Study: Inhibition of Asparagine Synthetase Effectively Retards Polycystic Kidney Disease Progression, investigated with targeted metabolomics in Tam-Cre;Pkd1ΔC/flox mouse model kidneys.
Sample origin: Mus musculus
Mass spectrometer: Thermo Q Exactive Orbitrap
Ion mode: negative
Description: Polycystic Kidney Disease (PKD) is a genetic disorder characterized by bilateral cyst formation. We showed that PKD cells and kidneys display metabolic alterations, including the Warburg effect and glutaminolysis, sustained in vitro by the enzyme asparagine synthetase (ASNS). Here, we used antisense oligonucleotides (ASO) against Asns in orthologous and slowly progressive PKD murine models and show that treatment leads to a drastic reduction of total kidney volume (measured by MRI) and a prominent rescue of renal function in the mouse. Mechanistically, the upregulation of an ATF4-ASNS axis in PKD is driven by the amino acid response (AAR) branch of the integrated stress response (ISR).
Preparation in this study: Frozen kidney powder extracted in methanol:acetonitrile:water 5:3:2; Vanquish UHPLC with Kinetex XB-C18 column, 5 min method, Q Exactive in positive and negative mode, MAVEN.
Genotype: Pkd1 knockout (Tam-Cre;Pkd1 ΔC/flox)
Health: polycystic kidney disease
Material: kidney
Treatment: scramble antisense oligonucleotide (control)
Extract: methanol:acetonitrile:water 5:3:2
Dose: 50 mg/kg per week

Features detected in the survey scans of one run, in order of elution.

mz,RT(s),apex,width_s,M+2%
458.967,47,3.1e5,4,-
494.949,47,2.6e5,4,-
630.960,47,1.6e5,3,-
608.900,47,1.4e5,4,-
622.915,47,1.3e5,4,-
526.954,47,1.3e5,5,-
854.909,47,1.3e5,5,-
600.912,47,9.9e4,1,-
542.928,47,8.6e4,2,-
758.890,47,7.8e4,2,-
594.884,47,7.6e4,2,-
376.963,47,3.3e5,2,-
426.961,47,2.3e5,5,-
444.951,47,2.2e5,4,-
510.923,47,1.9e5,3,-
332.958,47,1.6e5,5,-
294.960,47,1.5e5,1,-
548.957,47,1.0e5,1,-
460.925,47,9.6e4,1,-
540.912,47,8.8e4,2,-
66.010,47,8.3e4,66,-
564.931,47,8.1e4,2,-
550.915,47,7.8e4,2,-
512.938,47,7.5e4,3,-
534.941,47,7.4e4,1,-
166.994,47,3.9e5,6,-
128.960,47,3.6e5,2,-
412.946,47,2.4e5,3,-
326.111,47,2.3e5,1,-
264.971,47,2.2e5,4,-
344.958,47,2.2e5,2,-
362.948,47,1.9e5,3,-
442.935,47,1.6e5,3,-
428.920,47,1.5e5,2,-
346.916,47,1.5e5,1,-
360.932,47,1.5e5,2,-
348.932,47,1.2e5,2,-
278.929,47,1.1e5,1,-
496.907,47,1.0e5,4,-
526.897,47,1.0e5,1,-
398.930,47,9.6e4,4,-
414.904,47,8.7e4,1,-
430.935,47,8.7e4,4,-
182.968,47,8.2e4,2,-
468.912,47,7.5e4,1,-
452.938,47,6.9e4,2,-
392.937,47,6.9e4,1,-
444.894,47,6.7e4,1,-
84.991,47,5.5e5,5,-
246.981,47,3.3e5,3,-
262.955,47,3.3e5,2,-
248.939,47,3.1e5,2,-
330.943,47,2.2e5,2,-
328.984,47,1.7e5,4,-
196.983,47,1.7e5,3,-
314.969,47,1.6e5,2,-
114.980,47,1.3e5,5,-
316.927,47,1.2e5,2,-
283.029,47,9.7e4,6,-
219.015,47,8.5e4,1,-
302.948,47,8.3e4,2,-
300.953,47,8.2e4,3,-
269.013,47,7.4e4,4,-
286.974,47,7.0e4,2,-
370.935,47,6.8e4,2,-
384.951,47,6.8e4,2,-
232.966,48,2.7e5,3,-
234.924,48,1.2e5,2,-
272.958,48,1.1e5,2,-
264.913,48,1.1e5,2,-
281.108,48,9.0e4,2,-
100.965,48,7.7e4,4,-
195.051,48,7.3e4,6,-
204.971,48,1.8e5,3,-
220.945,48,1.6e5,3,-
218.950,48,1.0e5,3,-
288.932,48,9.9e4,2,-
286.916,48,7.3e4,3,-
236.919,48,6.8e4,2,-
80.917,48,4.3e5,1,-
201.026,48,4.2e5,5,-
206.929,48,1.6e5,3,-
160.936,48,1.4e5,1,-
94.981,48,1.4e5,18,-
190.955,48,1.3e5,3,-
152.978,48,8.0e4,6,-
172.994,49,7.3e4,2,-
204.913,49,8.0e4,4,-
220.887,49,6.6e4,3,-
100.986,49,9.0e4,5,-
126.965,51,5.6e5,5,-
148.044,51,1.2e5,3,-
80.917,51,4.3e5,7,-
201.136,51,1.3e5,3,-
203.997,51,1.5e5,2,-
111.020,51,1.4e5,3,-
68.014,52,2.2e5,6,-
204.981,52,6.8e4,2,-
135.031,52,2.1e5,1,-
248.054,52,1.0e5,1,-
